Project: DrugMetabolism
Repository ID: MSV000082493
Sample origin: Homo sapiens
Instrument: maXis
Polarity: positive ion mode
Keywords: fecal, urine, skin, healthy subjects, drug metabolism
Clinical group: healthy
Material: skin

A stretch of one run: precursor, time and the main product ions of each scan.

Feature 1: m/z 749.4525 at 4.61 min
m/z 89.055 2; 131.069 1; 133.084 6; 144.076 1; 155.097 1; 166.089 1; 177.111 4; 188.100 1; 221.139 3; 243.155 2; 247.205 1; 265.166 2; 291.232 3; 335.260 1; 451.233 1; 716.433 1; 738.452 1; 738.965 1; 746.438 3; 746.967 11; 747.471 8; 749.448 100.

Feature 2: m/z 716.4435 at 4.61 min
m/z 89.056 63; 133.083 100; 144.076 40; 166.087 37; 177.111 68; 188.101 39; 210.118 44; 221.137 32; 232.131 31; 247.207 26; 254.143 42; 289.189 39; 291.232 57; 311.202 33; 355.231 35; 407.209 26; 451.231 47; 712.909 26; 713.406 93; 713.905 74; 714.404 40; 716.442 51.

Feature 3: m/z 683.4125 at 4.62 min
m/z 89.055 3; 131.067 1; 133.083 6; 155.098 1; 165.089 1; 175.094 1; 177.111 4; 199.124 2; 210.116 1; 221.140 3; 243.153 2; 247.206 1; 265.164 2; 291.232 3; 365.136 2; 366.142 2; 672.418 2; 672.923 1; 680.400 2; 680.930 10; 681.431 8; 683.408 100.

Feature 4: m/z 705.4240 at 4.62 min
m/z 89.056 3; 133.083 5; 177.111 3; 199.125 2; 221.138 2; 291.231 2; 365.137 83; 366.140 15; 702.942 8; 703.443 7; 705.422 100.

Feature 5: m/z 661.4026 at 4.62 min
m/z 87.040 2; 89.056 3; 121.062 1; 124.077 1; 133.083 5; 155.098 1; 165.090 1; 177.110 5; 199.124 3; 209.116 1; 221.138 3; 247.205 2; 265.166 1; 291.232 3; 309.190 1; 365.137 4; 366.140 1; 650.904 1; 658.381 2; 658.915 5; 659.419 5; 661.396 100.

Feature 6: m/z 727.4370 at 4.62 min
m/z 89.054 3; 133.083 5; 146.093 1; 155.098 2; 165.088 1; 177.113 2; 188.101 1; 221.139 2; 232.133 1; 243.153 1; 247.203 2; 265.164 2; 291.233 2; 495.258 1; 694.424 1; 694.924 1; 695.432 1; 724.425 2; 724.954 9; 725.334 1; 725.454 8; 727.435 100.

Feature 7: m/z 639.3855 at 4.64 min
m/z 87.040 1; 89.056 2; 133.083 5; 155.097 2; 165.090 1; 166.089 1; 177.112 4; 199.125 1; 221.139 2; 243.152 1; 247.205 1; 265.162 1; 291.233 2; 292.236 1; 298.167 1; 339.157 1; 628.392 1; 628.887 1; 636.376 2; 636.905 5; 637.403 3; 639.382 100.

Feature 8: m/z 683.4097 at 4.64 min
m/z 85.098 1; 87.039 1; 89.055 4; 127.148 1; 133.083 4; 155.096 1; 177.112 4; 199.123 1; 210.117 1; 221.140 2; 232.130 1; 247.205 2; 291.234 2; 335.260 1; 365.143 1; 366.143 1; 650.404 1; 672.420 1; 680.398 1; 680.927 7; 681.428 6; 683.409 100.

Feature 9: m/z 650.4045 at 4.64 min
m/z 85.098 22; 89.055 46; 133.081 82; 166.090 65; 177.112 62; 184.071 52; 188.104 32; 210.115 51; 232.127 34; 247.205 41; 254.144 29; 276.155 21; 291.232 48; 333.218 30; 337.105 79; 407.208 31; 451.231 35; 495.257 21; 646.873 34; 647.376 100; 647.877 46; 648.372 48.

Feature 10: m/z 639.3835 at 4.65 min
m/z 89.055 2; 117.087 1; 124.076 1; 133.083 4; 155.098 1; 165.093 1; 166.089 1; 177.111 3; 188.103 1; 199.124 1; 221.137 2; 243.152 2; 265.167 1; 291.231 1; 451.231 1; 606.878 1; 628.391 1; 628.891 1; 636.370 2; 636.902 5; 637.407 5; 639.382 100.

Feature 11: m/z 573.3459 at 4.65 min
m/z 85.096 1; 87.039 1; 89.055 3; 121.062 1; 124.078 1; 133.083 4; 146.092 1; 155.097 1; 165.089 2; 177.109 4; 199.123 1; 221.140 1; 243.154 1; 247.206 1; 291.230 1; 562.354 1; 562.862 1; 570.339 2; 570.856 3; 571.005 1; 571.357 3; 573.342 100.

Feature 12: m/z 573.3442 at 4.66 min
m/z 89.056 2; 121.061 1; 127.145 2; 133.084 4; 155.094 1; 166.088 1; 177.111 4; 188.100 1; 199.123 1; 221.138 2; 247.205 1; 276.154 1; 291.232 2; 333.215 1; 562.352 1; 562.852 1; 570.337 2; 570.669 2; 570.862 4; 571.004 2; 571.356 3; 573.343 100.

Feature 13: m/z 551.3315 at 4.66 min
m/z 89.055 2; 121.063 1; 124.078 1; 127.148 1; 133.083 4; 144.074 1; 165.090 1; 166.088 1; 177.111 1; 199.127 1; 221.136 4; 232.128 1; 247.205 1; 265.165 1; 291.231 2; 540.336 1; 540.856 1; 548.325 2; 548.375 1; 548.827 1; 549.348 2; 551.330 100.

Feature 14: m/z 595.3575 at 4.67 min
m/z 85.096 1; 89.056 3; 131.067 1; 133.083 4; 155.097 1; 165.090 1; 166.088 1; 177.112 3; 188.099 1; 199.121 1; 221.143 1; 232.127 1; 247.200 1; 265.165 1; 291.232 1; 495.261 1; 584.369 1; 592.346 3; 592.404 1; 592.874 4; 593.377 4; 595.356 100.

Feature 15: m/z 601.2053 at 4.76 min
m/z 89.054 1; 133.081 1; 221.138 1; 233.076 2; 261.113 1; 381.095 5; 382.102 1; 479.167 3; 480.173 1; 517.371 1; 518.371 1; 599.383 1; 601.203 100.

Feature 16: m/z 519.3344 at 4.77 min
m/z 133.083 3; 517.372 100; 519.333 60.

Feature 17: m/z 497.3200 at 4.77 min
m/z 83.083 1; 85.097 1; 89.057 4; 90.056 1; 113.125 1; 124.077 1; 133.083 5; 169.195 1; 177.111 3; 199.122 1; 257.246 1; 265.165 1; 283.179 1; 327.202 1; 328.206 1; 477.321 1; 486.830 1; 494.316 2; 494.815 2; 495.319 2; 495.386 1; 497.320 100.

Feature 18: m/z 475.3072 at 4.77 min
m/z 89.055 3; 133.084 3; 473.345 100; 475.307 55.

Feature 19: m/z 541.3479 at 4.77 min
m/z 85.096 1; 89.055 6; 133.083 8; 134.095 1; 169.193 1; 169.210 1; 177.110 3; 222.144 1; 254.144 1; 265.164 1; 279.204 1; 283.176 1; 371.233 2; 372.235 1; 439.259 2; 530.362 2; 530.860 1; 538.330 3; 538.871 1; 539.361 2; 539.416 3; 541.346 100.

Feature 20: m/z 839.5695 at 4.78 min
m/z 835.622 1; 836.633 1; 837.563 1; 839.571 100.

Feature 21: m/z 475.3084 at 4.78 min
m/z 133.083 6; 177.111 2; 473.345 95; 475.307 100.

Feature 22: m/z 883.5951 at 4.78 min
m/z 133.083 1; 879.632 1; 881.610 1; 881.670 1; 883.596 100.

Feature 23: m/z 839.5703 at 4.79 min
m/z 835.615 1; 836.621 1; 837.564 1; 839.570 100.

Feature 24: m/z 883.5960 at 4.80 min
m/z 133.083 1; 879.646 1; 883.596 100.

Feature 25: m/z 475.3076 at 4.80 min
m/z 85.095 1; 89.053 3; 113.129 1; 133.085 2; 177.112 2; 464.319 1; 472.298 2; 472.805 3; 473.346 42; 475.306 100.

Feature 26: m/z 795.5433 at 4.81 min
m/z 791.600 1; 795.543 100.

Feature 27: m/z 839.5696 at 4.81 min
m/z 835.619 1; 836.613 1; 839.570 100.

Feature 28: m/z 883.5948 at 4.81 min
m/z 879.641 1; 880.644 1; 881.659 1; 883.595 100.

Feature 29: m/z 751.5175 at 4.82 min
m/z 751.518 100.

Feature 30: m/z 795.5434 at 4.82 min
m/z 791.585 1; 795.543 100.
